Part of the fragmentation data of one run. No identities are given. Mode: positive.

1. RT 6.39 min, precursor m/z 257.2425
119.088;100
128.986;93
150.061;63
197.025;66
227.130;64
255.227;68

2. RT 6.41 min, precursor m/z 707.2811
135.919;15
239.296;15
268.978;16
308.861;23
365.137;100
365.181;18
366.141;21
367.126;12
367.156;8
368.294;13
371.156;20
404.845;15
418.869;14
420.879;22
435.836;17
436.817;4
482.889;9
501.202;13
550.839;11
584.971;8
591.072;16
638.126;17
643.098;11
659.366;13
665.821;14

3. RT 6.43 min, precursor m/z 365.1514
158.962;65
164.148;100
200.885;68
219.148;11
226.956;63
229.069;51
237.161;63
250.184;100
265.124;60
314.886;72
323.219;88
324.910;56
325.029;58
327.181;65
328.010;61
341.947;56
345.230;68
346.878;33
362.212;51
363.137;88

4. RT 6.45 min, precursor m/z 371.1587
127.114;21
149.046;17
161.117;21
169.902;4
208.114;9
219.207;14
259.163;13
324.247;11
328.194;10
329.208;11
335.285;22
353.332;16
354.342;16
356.906;16
361.720;14
367.741;9
367.871;5
368.669;14
369.217;19
369.304;33
371.160;100

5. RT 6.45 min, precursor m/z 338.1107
75.976;9
110.909;58
133.064;63
133.942;45
171.092;67
178.159;40
182.088;64
206.029;87
275.127;46
280.028;37
295.165;42
297.983;73
335.978;24
338.109;100

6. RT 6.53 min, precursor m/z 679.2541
229.246;30
318.353;22
323.083;24
331.193;20
336.963;9
337.111;48
338.107;24
339.103;22
362.928;29
365.137;100
366.148;49
368.347;5
368.447;19
369.689;11
371.137;18
433.264;16
436.955;14
447.519;28
479.332;21
479.855;23
496.805;25
505.542;21
507.128;18
523.387;22
554.775;22
565.118;24
569.830;9
580.302;17
584.264;22
647.487;34
662.416;21
663.400;18

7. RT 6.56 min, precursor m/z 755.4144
94.068;31
106.064;4
107.085;20
206.112;13
226.953;17
268.257;19
268.319;17
283.057;22
297.200;23
326.210;19
362.670;7
365.137;100
366.131;12
366.657;12
493.098;30
504.978;19
549.131;25
553.131;16
605.404;19
625.793;8
636.563;28
689.786;16
751.537;20
752.405;23

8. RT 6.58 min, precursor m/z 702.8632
135.080;16
192.785;11
193.992;11
219.891;11
239.219;11
261.990;8
287.157;12
343.162;10
344.771;11
359.754;9
363.357;5
364.914;8
365.001;8
365.135;100
365.188;17
365.279;3
365.332;8
366.134;19
366.170;5
367.290;6
397.145;13
430.935;16
441.351;11
500.908;12
521.299;9
557.230;6
654.806;13
667.431;14
689.416;10
700.355;12

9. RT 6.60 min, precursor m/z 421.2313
92.950;9
170.996;8
214.167;10
243.132;10
246.071;8
268.953;7
276.165;10
295.203;13
309.156;8
337.091;12
348.240;9
355.265;13
365.124;11
373.050;10
401.178;15
419.171;10
419.199;15
419.283;9
421.231;100

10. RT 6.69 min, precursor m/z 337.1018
114.094;12
121.066;9
122.014;7
135.002;8
135.050;8
167.073;7
173.831;7
203.015;12
208.158;11
230.807;8
261.881;7
281.035;4
293.169;7
320.894;7
326.189;8
335.129;15
335.197;9
335.227;4
337.106;100

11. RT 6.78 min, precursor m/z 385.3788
128.954;25
129.103;38
191.174;32
247.143;43
288.965;17
289.002;43
291.963;26
292.790;5
324.329;61
347.950;26
352.707;59
355.910;34
360.759;17
383.232;34
383.277;28
383.306;25
385.383;100

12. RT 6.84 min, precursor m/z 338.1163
134.999;70
142.972;48
225.101;68
253.079;46
263.122;66
265.102;80
302.134;66
322.311;84
327.243;11
327.697;100
332.216;89

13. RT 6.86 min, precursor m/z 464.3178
297.135;95
315.193;44
349.016;81
366.139;98
377.201;79
377.812;58
378.195;100
383.155;28
388.703;28
391.222;67
398.463;88
405.242;84
412.211;40
422.183;49
422.498;77
442.196;84
461.171;81

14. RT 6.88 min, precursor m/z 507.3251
171.058;17
176.793;12
216.053;19
243.120;21
254.033;18
270.970;19
274.919;18
279.975;24
288.921;23
295.997;15
304.897;17
312.844;16
321.193;15
337.117;23
343.114;23
371.836;7
373.169;14
392.932;12
407.200;11
421.223;19
422.204;14
433.832;8
455.211;10
459.100;8
467.196;9
477.095;13
504.290;16
505.825;12
507.331;100

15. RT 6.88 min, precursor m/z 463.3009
200.152;16
208.226;3
217.084;19
220.100;13
230.910;11
251.085;11
313.292;21
325.262;14
348.095;14
359.301;3
377.182;15
391.214;10
398.197;24
402.083;9
425.153;18
426.303;10
461.342;11
463.304;100

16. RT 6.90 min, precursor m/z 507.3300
127.027;11
180.906;9
220.934;8
235.732;6
246.180;14
258.951;12
259.124;9
264.820;5
264.904;11
265.034;9
265.179;12
269.956;10
288.927;6
346.040;10
380.654;10
394.014;10
394.686;6
395.877;6
399.187;9
421.214;10
421.967;14
423.264;6
432.775;16
434.085;7
437.862;11
449.264;9
458.972;8
470.277;6
496.743;16
499.813;5
501.483;5
502.884;10
507.329;100

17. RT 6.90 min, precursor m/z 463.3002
223.170;33
269.171;86
327.844;74
330.911;100
355.336;65
356.023;42
382.263;58
400.855;53
401.182;44
424.181;79
433.140;72
460.205;93
461.248;49

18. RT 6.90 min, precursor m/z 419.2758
87.979;33
114.984;24
197.929;24
208.126;16
235.130;19
300.921;35
304.154;20
325.804;13
337.208;22
360.302;10
417.363;15
419.277;100

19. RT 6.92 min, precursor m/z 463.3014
90.972;11
135.055;21
162.061;14
171.100;11
215.092;22
220.068;20
223.128;13
297.080;4
310.150;14
323.892;21
337.168;15
351.224;19
393.205;14
395.184;12
398.169;10
402.199;14
403.181;7
415.174;13
416.075;23
430.856;8
444.153;13
455.716;14
461.260;22
463.304;100

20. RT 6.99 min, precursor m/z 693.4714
216.911;15
260.992;10
297.083;10
298.244;21
336.736;20
365.150;10
383.211;22
386.888;12
388.875;11
424.891;15
433.214;14
451.333;10
457.660;22
488.891;18
489.926;12
504.344;8
520.863;16
535.321;16
545.946;12
556.864;11
560.835;6
606.413;19
609.923;16
616.967;10
619.412;14
623.237;13
626.999;7
628.884;10
638.252;22
647.872;16
675.000;18
684.403;7
687.687;12
690.461;9
691.355;17
693.475;100

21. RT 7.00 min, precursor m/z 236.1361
95.082;46
108.966;100
135.048;70
163.972;87
196.944;73

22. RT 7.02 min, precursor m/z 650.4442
86.924;24
203.146;29
239.173;24
258.142;26
268.966;22
282.221;22
331.233;20
337.107;100
338.100;37
362.042;17
364.880;29
366.124;24
372.174;29
374.223;32
384.726;16
431.208;25
463.212;18
516.123;21
517.150;20
535.961;17
545.835;11
554.874;22
582.837;20
584.929;31
597.220;27
603.349;16
604.778;27
605.346;27
614.602;18
618.867;24
629.404;22
633.390;32
650.443;51
650.451;48

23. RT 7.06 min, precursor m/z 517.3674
119.084;30
128.950;27
177.169;20
187.925;17
205.990;25
225.140;26
226.953;28
242.934;23
244.979;37
275.164;23
317.204;21
328.219;20
337.104;30
385.172;25
402.211;22
405.988;25
449.142;19
452.023;15
453.289;31
459.211;22
467.794;18
469.173;15
494.949;34
502.848;19
504.367;18
507.474;23
509.754;10
511.252;17
511.679;25
514.366;16
517.368;100

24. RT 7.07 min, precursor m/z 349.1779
135.048;26
203.083;18
280.959;22
313.162;18
323.234;22
329.714;19
340.194;25
349.174;100

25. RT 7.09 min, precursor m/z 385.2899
136.828;5
210.138;14
252.871;8
277.099;8
342.208;11
374.932;10
385.293;100

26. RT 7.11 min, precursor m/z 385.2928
133.087;5
135.064;4
156.951;5
171.047;8
177.061;4
196.013;5
209.789;6
214.019;6
228.112;5
233.817;5
256.061;2
256.817;2
265.760;4
287.735;5
292.232;3
314.202;4
317.896;4
324.326;4
339.280;4
342.083;7
343.218;3
382.034;7
383.322;4
385.294;100

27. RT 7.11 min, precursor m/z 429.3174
117.901;12
126.109;5
226.953;37
234.868;12
259.202;11
334.207;9
363.805;9
371.798;7
372.021;4
380.095;14
382.252;7
384.375;11
386.188;14
387.163;11
388.181;13
427.229;14
429.315;100

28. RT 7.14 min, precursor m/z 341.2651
105.031;21
163.075;18
177.875;8
191.076;12
227.136;12
294.209;11
298.000;9
301.211;13
321.868;17
339.218;9
341.268;100

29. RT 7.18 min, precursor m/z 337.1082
78.000;86
109.101;86
133.977;63
195.166;100
201.040;53
216.750;12
222.938;78
234.121;55
273.219;59
293.206;78
296.960;43
304.689;78
325.280;88
335.172;45
335.219;86

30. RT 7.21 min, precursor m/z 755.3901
217.087;23
226.954;39
324.989;12
329.819;37
337.106;31
355.272;35
363.114;24
365.144;100
395.331;22
418.914;18
426.201;30
439.347;13
463.876;16
555.859;31
581.997;20
622.805;31
637.403;22
640.906;28
644.362;33
675.797;25
692.351;27
709.916;26
712.852;12
717.392;22
735.038;26
751.839;41
752.439;20
752.542;20
752.947;34
753.024;32
753.701;15

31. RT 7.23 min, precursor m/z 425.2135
218.930;8
220.931;11
226.106;12
227.049;10
246.115;12
247.093;10
267.235;11
282.174;11
287.721;6
288.926;20
289.114;2
292.913;6
294.008;10
295.217;8
331.204;11
351.221;12
352.722;8
356.812;12
361.259;17
365.126;13
365.204;9
383.291;7
385.187;10
389.932;13
409.340;9
418.752;9
421.399;5
423.277;8
423.354;10
425.218;100

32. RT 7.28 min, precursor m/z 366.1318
179.098;79
195.795;12
216.926;83
220.159;48
230.073;42
263.128;100
274.975;50
289.140;83
337.888;85
346.273;65
349.302;56
364.203;88

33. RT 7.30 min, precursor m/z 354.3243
81.076;24
99.065;21
125.083;21
154.955;22
182.830;19
217.075;17
220.934;17
286.850;20
288.910;21
295.199;15
295.281;16
298.010;16
303.731;29
311.982;18
313.877;18
321.265;15
325.337;16
331.303;63
331.367;16
332.298;44
332.335;10
336.989;5
349.314;22
352.217;23
352.333;18
354.321;100

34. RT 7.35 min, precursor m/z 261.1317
102.971;10
109.915;37
178.076;20
222.181;29
261.135;100

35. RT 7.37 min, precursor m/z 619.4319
198.862;55
215.036;87
226.941;37
236.007;31
270.980;46
278.123;76
284.875;82
306.927;52
331.190;55
376.298;42
381.695;57
407.152;40
427.216;43
466.869;45
484.865;46
505.834;43
522.291;55
558.805;45
571.319;61
576.220;37
619.437;100

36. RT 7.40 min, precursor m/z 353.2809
129.067;63
210.889;37
226.947;63
232.231;89
239.164;79
265.147;74
270.797;35
285.177;82
306.139;70
308.872;68
314.282;61
319.156;100
325.179;75
331.172;51
331.296;51
332.303;51
333.665;91
335.284;44
351.213;67
351.274;67

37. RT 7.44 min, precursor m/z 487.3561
124.005;21
157.105;19
205.809;9
216.926;22
217.195;18
218.912;17
277.178;7
288.920;13
334.152;15
337.233;9
357.248;24
384.152;11
385.906;10
421.345;8
426.961;5
447.064;8
467.329;19
478.291;9
484.329;19
485.099;15
485.124;37
485.307;11
485.337;15
485.824;11
487.355;100

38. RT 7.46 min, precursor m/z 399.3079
132.988;9
149.097;7
225.062;12
226.950;16
240.069;7
243.091;6
258.890;9
272.975;15
286.146;5
334.224;10
356.041;11
396.451;4
397.169;11
399.306;100

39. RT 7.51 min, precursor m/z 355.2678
154.096;48
162.946;51
184.981;17
195.864;18
217.785;68
243.753;54
288.907;55
313.288;63
328.103;38
331.301;58
332.306;86
338.331;41
352.893;42
353.285;100

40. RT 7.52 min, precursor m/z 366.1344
199.033;90
243.104;73
271.196;59
299.190;63
325.218;92
325.330;22
335.696;100
356.387;71
358.980;49
364.256;59

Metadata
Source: Homo sapiens
MS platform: maXis
Preparation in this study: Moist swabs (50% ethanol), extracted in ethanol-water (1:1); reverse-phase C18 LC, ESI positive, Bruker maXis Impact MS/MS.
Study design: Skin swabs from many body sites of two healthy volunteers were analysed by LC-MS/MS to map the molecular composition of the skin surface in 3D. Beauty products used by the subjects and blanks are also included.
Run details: material: skin swab
Dataset: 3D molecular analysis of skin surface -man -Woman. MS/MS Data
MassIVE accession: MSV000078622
